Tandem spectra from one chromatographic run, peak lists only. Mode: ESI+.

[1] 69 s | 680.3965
(155.0460,86)
(211.1079,189)
(263.1265,172)
(267.1722,999)
(284.2000,86)
(397.2004,417)
(414.2289,79)
(619.1887,56)
(620.1800,163)
(680.3943,163)

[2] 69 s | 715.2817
(616.1763,999)
(655.1306,128)
(715.2840,130)

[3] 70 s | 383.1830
(59.0637,265)
(117.1437,96)
(130.9354,122)
(133.0640,999)
(144.0929,77)
(151.0762,109)
(159.0780,67)
(159.1124,179)
(173.1302,98)
(187.1137,127)
(218.9508,79)
(225.1614,112)
(231.1010,341)
(233.1172,217)
(249.1131,932)
(260.9832,86)
(282.1852,90)
(301.1405,802)
(308.2557,75)
(309.0818,81)
(322.9911,534)
(325.2834,494)
(338.9987,111)
(341.2233,79)
(365.1355,156)
(365.3059,61)
(365.3272,122)
(383.1815,797)

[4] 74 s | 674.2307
(614.1799,716)
(616.1758,999)
(674.2271,244)

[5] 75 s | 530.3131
(83.0844,50)
(88.0744,171)
(88.1140,204)
(100.1121,434)
(116.1123,47)
(119.0844,62)
(133.0599,74)
(161.1297,55)
(197.1454,61)
(203.1824,77)
(231.0967,55)
(231.1173,44)
(245.2246,139)
(249.1133,171)
(263.2352,348)
(281.2464,770)
(299.2583,177)
(309.1687,93)
(317.2665,516)
(389.2668,999)
(470.2629,47)
(477.3906,127)
(479.1814,132)
(497.1910,81)
(499.7640,49)
(513.4022,227)
(520.3350,74)

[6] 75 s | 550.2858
(100.1123,60)
(104.1060,90)
(119.0835,317)
(184.0730,180)
(184.0836,41)
(185.0798,68)
(203.0137,57)
(262.0922,81)
(265.1193,115)
(393.0861,80)
(399.1807,121)
(429.1648,42)
(438.2030,42)
(447.2517,159)
(477.2089,132)
(483.2554,66)
(491.2720,387)
(491.2924,178)
(492.3249,112)
(492.3343,45)
(499.2072,168)
(507.2509,68)
(515.3700,148)
(533.1940,93)
(533.2527,850)
(533.2783,181)
(542.3157,117)
(550.2820,999)

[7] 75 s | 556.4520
(83.0855,48)
(100.1120,182)
(133.0656,56)
(133.0860,78)
(161.1308,160)
(177.1256,54)
(223.1283,40)
(223.1717,73)
(263.1241,121)
(281.2430,54)
(327.1872,69)
(347.2913,40)
(371.2349,119)
(375.3439,63)
(391.3595,96)
(407.3076,82)
(457.2604,317)
(457.2876,81)
(485.3842,131)
(503.4044,232)
(503.4284,85)
(521.4178,999)
(539.4296,656)

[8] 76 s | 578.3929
(184.0728,147)
(502.3284,68)
(520.3392,999)
(578.3938,135)

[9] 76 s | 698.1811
(521.1388,129)
(594.1704,185)
(638.1577,999)
(656.1645,45)
(698.1797,493)

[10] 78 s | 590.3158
(104.1061,30)
(121.0650,23)
(133.0886,21)
(146.9820,23)
(177.1115,55)
(291.2318,71)
(359.2074,22)
(385.2648,26)
(407.2488,55)
(447.2562,59)
(487.2038,42)
(531.2474,508)
(573.3989,299)
(590.3235,999)

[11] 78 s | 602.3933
(184.0733,108)
(526.3305,60)
(544.3392,999)
(602.3929,113)

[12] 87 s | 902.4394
(616.1771,999)
(674.2278,292)
(902.4377,153)

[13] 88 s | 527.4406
(59.0635,258)
(104.1069,23)
(113.0930,16)
(425.1546,16)
(468.2615,15)
(527.4407,999)

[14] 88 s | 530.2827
(100.1137,331)
(103.0415,59)
(119.0865,157)
(121.1028,53)
(133.0630,52)
(133.0990,52)
(157.0461,106)
(157.0952,85)
(189.1240,53)
(189.1658,104)
(225.1087,49)
(225.1829,68)
(269.2287,103)
(281.2426,43)
(313.2769,46)
(330.2638,88)
(389.2685,999)
(431.2186,121)
(459.2400,111)
(470.1244,351)
(471.2469,872)
(485.2857,70)
(495.3776,72)
(495.4090,139)
(512.2770,44)
(513.2758,73)
(518.3058,44)
(518.3240,236)

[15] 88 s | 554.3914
(184.0730,296)
(478.3291,47)
(496.3399,999)
(554.3902,168)

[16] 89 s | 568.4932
(100.1123,347)
(104.1087,100)
(146.9806,50)
(184.0744,51)
(363.2926,57)
(433.3720,40)
(469.3861,76)
(508.3442,118)
(509.2658,999)
(568.4945,930)

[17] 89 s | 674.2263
(557.1652,47)
(614.1813,559)
(616.1773,999)
(674.2266,280)

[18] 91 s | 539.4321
(100.1135,41)
(333.2870,54)
(361.2695,63)
(379.2828,113)
(391.3587,187)
(393.3800,82)
(485.3979,80)
(486.4167,51)
(503.4072,404)
(504.4107,172)
(521.4198,999)
(522.4213,157)

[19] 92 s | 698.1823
(521.1382,121)
(594.1703,183)
(638.1571,999)
(656.1738,53)
(698.1777,501)

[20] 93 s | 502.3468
(104.1089,33)
(119.0851,13)
(161.0212,14)
(291.2261,16)
(313.2766,34)
(319.2890,28)
(359.2024,15)
(361.2724,17)
(399.2505,28)
(422.3798,19)
(443.2731,300)
(484.2725,17)
(485.2965,28)
(485.3457,71)
(500.7584,12)
(502.3475,999)

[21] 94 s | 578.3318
(104.1085,67)
(184.0708,59)
(403.2199,41)
(459.2458,24)
(462.2931,40)
(502.3257,27)
(518.3215,87)
(519.2610,29)
(520.3378,593)
(526.2981,41)
(560.3607,28)
(578.3301,999)

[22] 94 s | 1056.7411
(459.2468,58)
(518.3214,999)
(1056.7434,552)

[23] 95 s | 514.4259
(83.0872,27)
(89.0621,47)
(100.1133,305)
(119.0855,112)
(133.0873,53)
(134.0891,37)
(135.0846,43)
(177.1104,31)
(178.1192,23)
(179.1171,28)
(221.1399,17)
(281.1427,19)
(283.1809,14)
(284.1804,21)
(285.1794,14)
(327.1895,16)
(327.2021,50)
(328.2069,199)
(329.2080,194)
(414.7721,17)
(415.2133,264)
(443.4015,31)
(461.3983,13)
(469.3967,35)
(479.4219,26)
(497.3940,119)
(512.7978,43)
(514.4202,999)

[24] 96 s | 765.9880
(459.2506,272)
(518.3226,999)
(765.9883,250)

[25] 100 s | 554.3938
(184.0730,133)
(478.3289,82)
(496.3391,999)
(554.3931,130)

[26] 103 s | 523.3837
(104.1074,205)
(105.1105,58)
(124.9991,55)
(184.0727,999)
(185.0758,297)
(340.2916,54)
(505.3469,538)

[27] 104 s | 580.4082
(184.0728,110)
(504.3432,66)
(522.3549,999)
(580.4077,156)

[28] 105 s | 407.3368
(88.1095,108)
(89.0626,135)
(100.1107,115)
(100.1263,38)
(129.1232,44)
(133.0858,44)
(149.0246,379)
(155.0085,48)
(167.0403,198)
(170.0829,75)
(181.0585,51)
(239.1458,848)
(264.1429,93)
(306.1803,67)
(306.2100,67)
(320.1945,69)
(324.1631,103)
(324.1938,379)
(347.1780,143)
(347.2003,36)
(348.2070,71)
(365.2494,110)
(407.3336,999)

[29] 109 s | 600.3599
(59.0622,36)
(60.0624,15)
(89.0600,20)
(125.0019,11)
(133.0849,47)
(177.1143,38)
(184.0721,226)
(221.1347,19)
(309.2034,16)
(319.1938,92)
(320.1994,77)
(415.2525,248)
(437.2025,13)
(459.2399,49)
(466.2079,27)
(497.1941,20)
(501.2584,15)
(501.3043,12)
(502.3256,12)
(518.2957,11)
(518.3126,29)
(518.3417,15)
(527.2864,12)
(539.1948,97)
(540.2238,30)
(544.3416,103)
(583.4432,95)
(600.3666,999)

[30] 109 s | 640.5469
(83.0870,12)
(100.1129,192)
(127.1103,14)
(281.2504,9)
(317.2678,15)
(523.3593,9)
(544.3444,12)
(577.4860,31)
(580.3571,8)
(580.4022,17)
(640.5505,999)

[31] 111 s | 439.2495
(135.0797,54)
(207.1018,54)
(263.1279,52)
(319.1945,999)
(379.2171,135)
(439.2484,650)

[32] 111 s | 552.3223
(83.0880,9)
(88.0755,37)
(88.1137,205)
(100.1138,17)
(119.0868,12)
(197.0716,17)
(220.1237,14)
(223.1499,37)
(225.0664,9)
(235.1488,182)
(237.1614,52)
(281.1119,38)
(313.1347,19)
(319.1913,8)
(331.1472,135)
(451.1649,25)
(465.2173,100)
(492.1591,57)
(509.2624,34)
(534.4416,11)
(535.2999,22)
(535.4127,18)
(535.4258,33)
(552.3211,999)

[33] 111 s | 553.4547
(59.0619,201)
(88.0746,106)
(88.1144,606)
(89.1189,182)
(100.1151,97)
(220.1242,88)
(221.1263,59)
(225.0674,44)
(235.1454,194)
(235.1588,45)
(236.1548,202)
(238.1538,46)
(238.1679,91)
(281.1087,50)
(285.1246,50)
(319.1989,53)
(331.1478,144)
(332.1479,252)
(371.2329,85)
(419.1688,101)
(454.3573,84)
(466.2200,350)
(466.2412,43)
(493.1812,208)
(518.3994,67)
(535.3801,46)
(536.3030,69)
(553.4548,999)

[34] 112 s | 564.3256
(100.1132,159)
(119.0853,21)
(220.1257,55)
(223.1484,55)
(225.0691,20)
(235.1479,475)
(237.1649,78)
(281.1077,26)
(313.1368,90)
(331.1455,232)
(339.2514,23)
(340.2582,23)
(413.1989,27)
(465.2192,167)
(547.2687,37)
(564.3237,999)

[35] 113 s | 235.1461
(179.1057,162)
(189.0672,64)
(190.0816,42)
(205.1006,361)
(218.1100,80)
(219.1198,87)
(220.1236,999)

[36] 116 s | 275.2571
(57.0721,58)
(71.0875,96)
(85.1061,70)
(98.9741,76)
(104.1152,194)
(113.9511,444)
(124.9947,85)
(131.9561,153)
(154.9318,308)
(154.9801,999)
(162.9500,97)
(173.0889,50)
(174.0046,301)
(192.1070,317)
(192.1569,106)
(214.9499,168)
(233.1391,349)
(256.9679,785)

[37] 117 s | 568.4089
(184.0734,114)
(492.3443,78)
(510.3561,999)
(568.4092,123)

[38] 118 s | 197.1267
(54.9418,67)
(96.0423,89)
(112.0725,24)
(113.0352,449)
(113.0549,73)
(113.9512,182)
(114.9643,73)
(141.0914,135)
(152.9292,169)
(155.0817,376)
(155.1226,227)
(197.1261,999)

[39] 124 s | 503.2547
(83.0526,67)
(119.0902,31)
(133.0653,39)
(171.1187,61)
(175.0149,50)
(227.0447,40)
(257.0544,65)
(283.1106,62)
(313.1198,386)
(369.1902,28)
(447.1978,527)
(503.2570,999)

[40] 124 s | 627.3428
(97.0764,447)
(139.1216,72)
(567.2106,23)
(610.4705,24)
(616.1453,36)
(616.1680,60)
(616.1981,72)
(627.3383,999)

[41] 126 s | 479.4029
(59.0622,136)
(100.1129,8)
(101.1192,6)
(102.1290,17)
(299.1758,29)
(299.1928,10)
(419.1527,11)
(443.3488,35)
(443.3755,71)
(461.3652,12)
(479.4054,999)

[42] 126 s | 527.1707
(223.0524,44)
(327.2108,52)
(453.1234,70)
(454.1246,205)
(471.1091,113)
(510.1891,999)
(510.4079,50)
(527.1700,770)

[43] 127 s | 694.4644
(83.0837,7)
(100.1131,121)
(163.1256,15)
(164.1217,11)
(184.0703,123)
(378.2002,21)
(532.3732,7)
(573.4186,36)
(574.4244,170)
(575.4116,7)
(577.4792,22)
(577.4977,7)
(579.5366,150)
(595.4777,15)
(616.1644,15)
(633.4405,57)
(634.1689,8)
(634.4328,137)
(634.4604,27)
(636.4351,27)
(649.3539,19)
(694.4647,999)

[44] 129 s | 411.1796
(133.0645,397)
(215.0938,78)
(277.1030,74)
(304.7001,41)
(308.1547,63)
(310.1692,999)
(312.1884,42)
(328.1840,54)
(351.1938,95)
(369.1533,80)
(370.2256,97)
(411.1797,836)

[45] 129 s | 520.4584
(83.0871,15)
(86.0997,13)
(100.1111,155)
(104.1086,61)
(125.0026,14)
(133.0824,19)
(184.0726,201)
(239.1415,18)
(307.1045,21)
(313.1110,13)
(314.2817,15)
(363.1845,32)
(414.3282,14)
(419.2265,17)
(421.3533,14)
(433.1428,28)
(447.1942,40)
(460.2011,32)
(461.2492,29)
(475.2885,18)
(484.3856,22)
(485.3923,20)
(502.3313,128)
(502.3977,28)
(503.2564,111)
(503.3052,49)
(503.4099,33)
(520.4558,999)

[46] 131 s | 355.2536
(295.1948,999)

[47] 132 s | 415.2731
(295.1941,999)
(355.2165,219)

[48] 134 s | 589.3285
(59.0635,114)
(311.2561,6)
(434.1549,7)
(531.2773,7)
(589.3265,999)

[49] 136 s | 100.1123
(55.0576,999)
(83.0876,728)
(100.1141,672)

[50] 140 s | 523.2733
(59.0636,122)
(101.1184,7)
(104.1094,12)
(133.1033,14)
(184.0711,87)
(185.0793,22)
(220.1316,15)
(223.1601,18)
(235.1467,51)
(265.2091,11)
(331.1516,38)
(340.2955,13)
(341.2987,13)
(343.2662,10)
(373.3138,13)
(403.1929,7)
(403.2161,149)
(459.4119,11)
(463.2226,54)
(463.2999,7)
(465.2614,45)
(469.4055,14)
(487.4188,68)
(505.3321,26)
(505.3709,12)
(505.4260,103)
(506.3554,46)
(523.2738,999)

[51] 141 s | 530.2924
(104.1083,125)
(119.0859,108)
(157.1021,45)
(161.0189,72)
(177.0919,69)
(185.0960,45)
(199.1124,44)
(201.0903,82)
(245.1197,66)
(291.1749,52)
(319.1695,84)
(341.3062,104)
(347.3095,45)
(361.1823,44)
(379.1910,371)
(427.2813,114)
(471.3068,999)
(485.2226,122)
(530.2916,308)

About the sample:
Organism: Homo sapiens
Treatment: peak exercise
Method: reversed-phase LC-MS, positive mode, QTOF
Material: plasma
Clinical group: scleroderma, low risk of PAH
Data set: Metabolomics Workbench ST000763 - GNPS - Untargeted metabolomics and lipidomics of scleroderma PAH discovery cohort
